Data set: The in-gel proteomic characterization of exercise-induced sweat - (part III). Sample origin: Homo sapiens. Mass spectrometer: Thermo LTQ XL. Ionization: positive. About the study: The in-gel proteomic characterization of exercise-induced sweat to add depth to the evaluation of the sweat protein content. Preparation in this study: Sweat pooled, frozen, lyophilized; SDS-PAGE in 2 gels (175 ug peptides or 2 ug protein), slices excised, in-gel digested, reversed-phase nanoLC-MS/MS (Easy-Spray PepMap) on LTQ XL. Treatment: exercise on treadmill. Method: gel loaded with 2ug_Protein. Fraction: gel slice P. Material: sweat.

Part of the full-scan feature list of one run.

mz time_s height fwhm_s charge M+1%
391.216 1268 2.8e5 34 2 35
803.408 1268 1.4e5 34 1 28
393.248 1268 1.1e5 34 - -
359.217 1268 1.1e5 34 - -
819.371 1268 9.3e4 27 - -
506.331 1268 8.8e4 41 - -
1045.561 1274 2.1e6 34 1 53
523.283 1274 9.1e5 27 2 48
758.413 1274 7.7e5 27 1 32
932.477 1274 5.0e5 20 1 46
661.361 1274 3.7e5 27 1 31
845.445 1274 3.6e5 27 1 45
379.710 1274 3.0e5 27 2 28
590.323 1274 2.8e5 27 - -
423.226 1274 1.5e5 20 2 65
1152.517 1274 1.4e5 34 - -
382.211 1274 1.4e5 41 2 34
466.997 1274 1.0e5 152 - -
489.276 1274 9.8e4 27 - -
764.418 1274 9.5e4 34 - -
484.065 1288 2.3e5 145 - -
700.324 1295 1.1e6 155 1 34
384.125 1302 2.0e5 222 1 15
555.232 1315 1.1e6 26 2 48
444.043 1315 5.4e5 204 - -
475.286 1315 2.4e5 33 1 18
622.320 1315 1.9e5 41 1 21
1021.503 1315 1.3e5 148 1 53
488.143 1315 1.3e5 26 - -
1147.404 1315 1.0e5 26 - -
733.352 1315 9.1e4 34 - -
1109.458 1320 4.0e6 34 1 51
1131.437 1320 1.7e5 34 1 42
574.205 1320 1.4e5 26 2 67
1133.410 1320 1.2e5 34 1 51
1529.510 1320 9.5e4 41 1 81
572.997 1342 1.2e5 161 1 19
556.969 1342 8.7e4 155 - -
421.057 1350 4.4e6 166 1 12
863.090 1350 8.0e5 123 1 28
841.108 1350 6.6e5 117 1 33
462.084 1350 1.9e5 124 - -
804.175 1350 1.7e5 136 1 34
993.047 1350 1.1e5 72 1 38
445.015 1357 9.1e5 184 1 13
474.976 1357 2.2e5 196 - -
858.135 1364 3.6e5 110 1 34
865.061 1364 3.5e5 136 1 29
885.072 1364 2.8e5 123 1 36
459.003 1364 1.7e5 161 1 13
1278.186 1364 1.4e5 66 1 50
473.968 1364 1.2e5 177 - -
438.084 1364 1.1e5 123 - -
403.047 1364 9.4e4 166 - -
465.021 1370 3.8e5 164 1 15
915.031 1370 1.0e5 70 1 27
424.057 1370 8.7e4 148 - -
558.288 1377 1.1e5 19 - -
1081.549 1381 1.7e7 19 1 58
867.418 1381 7.3e6 19 1 43
648.406 1381 5.6e6 19 1 34
422.238 1381 8.3e5 27 1 21
780.386 1381 8.2e5 19 - -
366.128 1381 6.2e5 19 1 16
980.502 1381 5.7e5 19 1 57
532.272 1381 5.5e5 19 2 35
665.359 1381 4.8e5 19 1 34
502.296 1381 4.2e5 19 1 21
1025.469 1381 4.2e5 12 1 57
388.254 1381 3.7e5 26 - -
850.389 1381 2.7e5 19 1 33
393.139 1381 2.7e5 19 - -
490.754 1381 2.5e5 19 2 60
535.322 1381 2.5e5 27 1 36
1501.599 1381 2.5e5 19 1 93
1135.466 1381 2.1e5 19 1 63
417.196 1381 2.0e5 19 - -
694.301 1381 1.6e5 19 1 33
452.175 1381 1.5e5 19 - -
552.264 1381 1.3e5 27 - -
572.230 1381 1.3e5 19 2 49
849.408 1381 1.3e5 39 - -
1203.476 1381 1.2e5 19 1 44
435.149 1381 1.1e5 27 - -
1068.457 1381 9.5e4 19 1 45
676.291 1381 8.9e4 19 - -
1146.471 1381 8.8e4 19 1 44
548.232 1381 8.3e4 19 - -
541.278 1385 8.1e6 19 2 57
443.039 1385 4.7e6 203 - -
480.170 1385 8.5e5 19 1 21
445.035 1385 8.3e5 204 1 11
1105.505 1385 5.5e5 19 1 59
1103.531 1385 4.5e5 27 1 58
560.251 1385 4.2e5 27 2 47
593.254 1385 3.7e5 19 1 22
1119.496 1385 3.2e5 27 1 62
1179.514 1385 3.2e5 27 1 44
1125.513 1385 2.5e5 19 1 48
553.256 1385 2.0e5 27 2 57
961.328 1385 1.9e5 27 2 101
770.276 1385 1.5e5 27 2 63
1171.354 1385 1.5e5 19 2 102
565.259 1385 1.3e5 19 - -
807.385 1385 1.2e5 19 1 33
751.303 1385 1.1e5 27 2 106
485.270 1385 1.1e5 19 - -
670.388 1385 9.2e4 27 - -
398.238 1385 9.2e4 19 - -
763.282 1385 9.1e4 27 2 79
1134.460 1385 8.6e4 19 - -
580.259 1385 8.4e4 19 - -
842.507 1424 8.4e6 27 1 43
672.401 1424 3.8e6 27 1 32
743.438 1424 3.8e6 34 1 38
472.286 1424 3.1e6 27 1 19
571.354 1424 2.1e6 27 1 26
421.757 1424 1.3e6 27 2 44
412.752 1424 4.0e5 24 - -
385.254 1424 3.9e5 27 1 15
725.428 1424 2.6e5 27 1 44
359.191 1424 1.9e5 38 - -
440.730 1424 1.7e5 27 - -
368.228 1424 1.7e5 17 - -
363.218 1424 1.5e5 34 - -
654.391 1424 1.2e5 34 - -
866.464 1424 1.2e5 27 - -
628.375 1424 1.1e5 24 - -
625.284 1435 4.7e5 20 - -
428.764 1438 6.2e5 20 2 49
440.249 1438 2.7e5 55 - -
680.323 1438 1.9e5 42 1 43
371.191 1438 1.9e5 42 - -
707.370 1438 1.6e5 42 1 33
802.427 1438 1.5e5 20 - -
799.266 1438 1.3e5 29 2 69
558.347 1438 1.1e5 23 - -
653.359 1438 9.7e4 35 - -
379.196 1438 8.4e4 35 - -
558.288 1442 3.5e7 48 2 63
1115.570 1442 3.1e7 41 1 60
782.438 1442 1.9e7 48 1 41
685.386 1442 1.3e7 48 1 34
391.723 1442 1.2e7 48 2 42
853.475 1442 5.2e6 48 1 45
968.502 1442 4.8e6 48 1 50
427.241 1442 3.4e6 48 2 41
395.191 1442 2.4e6 48 1 20
565.295 1442 1.8e6 48 1 33
397.207 1442 1.7e6 42 1 20
459.291 1442 1.3e6 35 1 21
468.243 1442 1.1e6 42 1 27
636.333 1442 1.0e6 42 1 34
388.254 1442 1.0e6 48 1 17
1139.524 1442 1.0e6 35 1 62
1137.552 1442 1.0e6 42 1 62
369.212 1442 9.2e5 42 1 17
466.264 1442 9.0e5 42 1 26
367.196 1442 8.9e5 48 1 17
549.283 1442 8.8e5 42 2 65
431.191 1442 8.5e5 35 - -
768.314 1442 5.5e5 29 2 71
1153.517 1442 5.0e5 42 - -
539.280 1442 4.9e5 35 1 25
537.301 1442 4.0e5 53 1 31
466.228 1442 3.2e5 42 - -
581.255 1442 3.2e5 49 1 28
385.186 1442 3.2e5 42 1 30
1169.487 1442 3.2e5 35 - -
728.322 1442 2.9e5 42 1 39
608.338 1442 2.8e5 42 - -
1127.549 1442 2.6e5 23 2 122
511.285 1442 2.3e5 35 - -
369.176 1442 1.9e5 48 - -
1161.506 1442 1.9e5 35 1 54
393.227 1442 1.8e5 35 2 28
1159.535 1442 1.8e5 49 - -
978.340 1442 1.7e5 19 2 64
1168.481 1442 1.7e5 29 - -
360.154 1442 1.5e5 35 - -
590.749 1442 1.4e5 49 - -
978.487 1442 1.4e5 32 - -
1180.491 1442 1.3e5 42 1 67
780.293 1442 1.2e5 42 2 87
413.180 1442 1.1e5 42 - -
510.217 1442 1.1e5 42 - -
558.759 1442 8.6e4 42 - -
494.259 1445 2.0e6 48 1 27
588.333 1445 9.3e5 48 1 29
570.267 1445 6.3e5 70 2 53
558.316 1445 2.3e5 53 - -
827.390 1445 2.2e5 49 1 65
654.343 1445 2.2e5 42 - -
667.375 1445 1.7e5 42 1 42
898.428 1445 1.7e5 35 1 37
657.286 1445 1.5e5 35 1 30
1155.523 1445 1.5e5 35 - -
558.329 1445 1.5e5 42 2 59
950.491 1445 1.4e5 35 1 32
558.240 1445 1.3e5 20 2 47
